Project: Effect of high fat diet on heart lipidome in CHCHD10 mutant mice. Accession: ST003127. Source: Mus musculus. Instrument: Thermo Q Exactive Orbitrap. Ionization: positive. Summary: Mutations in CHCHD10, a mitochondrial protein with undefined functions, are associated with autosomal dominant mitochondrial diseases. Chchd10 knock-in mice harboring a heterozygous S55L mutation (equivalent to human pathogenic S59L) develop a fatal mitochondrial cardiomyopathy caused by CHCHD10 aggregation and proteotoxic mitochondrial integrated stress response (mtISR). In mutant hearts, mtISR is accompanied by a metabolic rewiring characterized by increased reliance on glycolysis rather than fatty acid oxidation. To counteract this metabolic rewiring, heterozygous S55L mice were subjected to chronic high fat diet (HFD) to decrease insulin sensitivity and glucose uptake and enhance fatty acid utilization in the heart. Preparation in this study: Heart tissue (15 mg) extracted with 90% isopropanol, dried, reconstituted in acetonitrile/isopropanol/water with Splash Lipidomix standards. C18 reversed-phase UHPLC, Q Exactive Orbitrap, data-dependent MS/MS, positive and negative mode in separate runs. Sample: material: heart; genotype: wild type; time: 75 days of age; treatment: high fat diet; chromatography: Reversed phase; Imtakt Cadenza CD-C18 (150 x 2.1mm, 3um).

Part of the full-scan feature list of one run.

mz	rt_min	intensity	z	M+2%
994.762	24.85	1.0e6	-	-
1074.893	24.85	7.8e5	-	-
905.760	24.87	4.6e6	-	-
1040.959	24.87	3.6e6	1	13
911.791	24.87	2.9e6	-	-
810.599	24.87	1.8e6	-	-
600.506	24.87	1.8e6	-	-
629.549	24.87	1.0e6	-	-
768.554	24.87	9.7e5	-	-
886.782	24.87	6.6e5	-	-
870.795	24.87	5.2e5	-	-
750.556	24.87	3.9e5	-	-
935.879	24.89	2.5e6	-	-
905.955	24.89	1.5e6	-	-
786.600	24.89	1.4e6	-	-
633.580	24.89	4.6e5	-	-
579.535	24.91	5.9e6	1	-
834.601	24.91	1.4e6	-	-
879.747	24.91	1.4e6	-	-
552.506	24.91	1.1e6	-	-
765.576	24.91	8.9e5	-	-
962.852	24.93	3.0e6	1	-
936.892	24.93	2.7e6	1	-
922.877	24.93	1.8e6	-	-
899.744	24.93	1.5e6	1	-
1042.910	24.93	9.2e5	-	-
995.767	24.93	8.8e5	-	-
811.605	24.93	6.3e5	-	-
977.836	24.97	7.1e5	-	-
1034.908	24.99	2.9e6	1	-
857.756	24.99	2.5e6	1	-
716.632	24.99	8.2e5	-	-
898.822	24.99	4.1e5	-	-
970.878	25.01	6.9e6	1	-
934.789	25.01	8.2e5	-	-
391.284	25.01	7.3e5	-	-
388.342	25.01	6.1e5	-	-
985.819	25.01	6.0e5	1	-
836.616	25.01	5.3e5	-	-
848.806	25.01	5.3e5	1	-
810.753	25.01	4.8e5	-	-
625.519	25.01	4.3e5	-	-
891.777	25.03	9.1e5	1	-
922.829	25.03	8.0e5	-	-
921.823	25.03	7.3e5	-	-
671.573	25.05	3.4e6	1	-
917.792	25.05	2.5e6	1	-
987.833	25.05	2.1e6	1	-
962.818	25.05	1.4e6	-	-
865.762	25.05	7.9e5	1	-
870.754	25.05	5.8e5	-	-
769.556	25.05	4.2e5	-	-
1004.862	25.05	3.7e5	-	-
1014.890	25.05	3.3e5	-	-
714.617	25.05	3.3e5	-	-
955.772	25.05	2.9e5	-	-
907.773	25.07	2.9e6	1	-
943.807	25.07	1.8e6	1	-
855.741	25.07	7.5e5	1	-
931.772	25.07	7.5e5	-	-
1052.955	25.07	5.3e5	-	-
929.757	25.07	5.0e5	-	-
1003.804	25.07	4.6e5	-	-
1060.925	25.07	4.4e5	-	-
1155.025	25.07	4.4e5	1	-
897.729	25.07	4.2e5	-	-
977.787	25.07	4.0e5	-	-
649.592	25.07	3.7e5	-	-
789.616	25.07	3.1e5	-	-
882.760	25.09	1.3e6	-	-
895.807	25.09	1.2e6	1	-
1013.851	25.09	6.1e5	-	-
338.342	25.09	5.8e5	-	-
809.777	25.09	5.2e5	-	-
957.787	25.09	4.7e5	-	-
661.952	25.09	4.5e5	-	-
844.738	25.09	4.0e5	-	-
923.744	25.09	3.8e5	1	-
662.717	25.09	3.1e5	-	-
866.816	25.11	3.5e6	1	18
996.891	25.11	1.5e6	-	-
804.780	25.11	9.7e5	1	-
693.636	25.11	6.4e5	-	-
831.801	25.11	6.4e5	1	-
718.650	25.11	6.0e5	-	-
1182.044	25.11	5.1e5	-	-
921.775	25.11	4.9e5	-	-
553.389	25.11	3.3e5	-	-
947.791	25.11	3.1e5	-	-
589.555	25.13	4.9e6	1	-
867.777	25.13	3.7e6	1	-
845.794	25.13	1.9e6	1	17
946.916	25.13	1.0e6	1	-
1090.916	25.13	7.3e5	1	-
1022.905	25.13	6.8e5	1	-
778.764	25.13	5.2e5	1	-
814.666	25.13	3.9e5	-	-
796.738	25.13	3.7e5	-	-
972.934	25.13	3.6e5	1	-
615.571	25.13	3.1e5	-	-
841.761	25.15	2.3e6	1	27
893.792	25.15	2.0e6	1	-
1016.899	25.15	8.5e5	-	-
532.411	25.15	7.8e5	-	-
1048.810	25.15	4.4e5	1	-
561.523	25.15	4.2e5	-	-
782.569	25.15	3.7e5	-	-
415.211	25.15	3.6e5	-	-
794.566	25.15	3.4e5	-	-
963.833	25.17	6.4e6	1	-
990.886	25.17	2.9e6	1	-
1028.957	25.17	1.9e6	1	-
591.571	25.17	1.9e6	1	-
989.849	25.17	1.7e6	-	-
819.777	25.17	1.3e6	-	-
820.783	25.17	1.2e6	1	-
920.900	25.17	1.1e6	1	-
871.811	25.17	9.0e5	1	-
856.811	25.17	8.3e5	1	-
1022.796	25.17	8.1e5	1	19
659.597	25.17	6.9e5	1	-
1068.988	25.17	6.7e5	1	-
788.615	25.17	6.0e5	-	-
787.603	25.17	4.5e5	-	-
1061.928	25.17	4.4e5	-	-
758.569	25.17	3.8e5	-	-
634.541	25.17	3.4e5	-	-
680.480	25.17	3.3e5	-	-
537.524	25.19	3.6e6	1	11
1042.971	25.19	2.5e6	1	31
953.791	25.19	1.9e6	1	39
565.555	25.19	1.8e6	1	-
1104.930	25.19	5.6e5	-	-
810.790	25.21	4.5e6	1	16
1016.956	25.21	4.5e6	1	37
1002.941	25.21	3.4e6	1	32
633.581	25.21	1.9e6	1	-
997.895	25.21	1.2e6	-	-
979.807	25.21	1.0e6	1	-
760.584	25.21	6.0e5	1	-
1017.903	25.21	5.9e5	-	-
1054.973	25.21	5.1e5	1	-
632.569	25.21	4.8e5	-	-
815.745	25.21	4.6e5	1	-
793.764	25.21	4.6e5	-	-
1005.819	25.21	4.1e5	-	-
1070.943	25.21	4.1e5	-	-
482.406	25.21	3.9e5	-	-
974.815	25.21	3.3e5	-	-
990.940	25.23	4.1e6	1	26
976.925	25.23	3.0e6	1	23
949.898	25.23	1.7e6	1	-
607.566	25.23	1.5e6	1	-
844.811	25.23	4.3e5	-	-
792.780	25.23	3.7e5	-	-
677.000	25.23	3.4e5	-	-
1044.928	25.23	2.9e5	-	-
579.535	25.25	1.2e6	-	-
996.781	25.25	8.0e5	1	-
969.822	25.25	7.8e5	1	-
438.379	25.25	4.4e5	-	-
835.604	25.25	3.8e5	-	-
992.900	25.27	2.9e6	1	-
927.776	25.27	1.4e6	1	24
964.924	25.27	1.1e6	1	-
818.796	25.27	5.9e5	-	-
888.800	25.27	4.9e5	-	-
923.839	25.27	4.9e5	1	-
990.849	25.27	4.1e5	-	-
1062.938	25.27	3.5e5	-	-
901.764	25.27	3.5e5	-	-
821.741	25.27	3.0e5	-	-
1010.906	25.29	5.8e6	1	-
1036.924	25.29	2.5e6	1	-
885.787	25.29	2.1e6	1	24
876.835	25.29	5.1e5	1	-
856.744	25.29	3.4e5	-	-
796.632	25.29	3.1e5	-	-
1127.061	25.31	1.9e6	1	37
998.907	25.31	1.8e6	1	-
919.807	25.31	1.1e6	1	-
662.948	25.31	8.4e5	1	-
1015.866	25.31	5.5e5	1	-
526.432	25.31	3.2e5	-	-
972.893	25.33	7.1e6	1	-
971.838	25.33	1.5e6	1	-
850.822	25.33	5.4e5	1	-
1183.057	25.33	5.3e5	1	-
750.559	25.33	4.5e5	1	-
1050.982	25.33	4.4e5	1	-
1063.944	25.33	3.9e5	-	-
945.823	25.35	1.5e6	1	-
977.847	25.35	6.5e5	-	-
1157.041	25.35	4.4e5	1	-
998.858	25.35	2.9e5	-	-
920.863	25.37	6.4e6	1	30
894.847	25.39	2.0e6	1	27
675.678	25.39	2.0e6	1	12
680.633	25.39	9.9e5	1	-
668.634	25.39	8.6e5	-	-
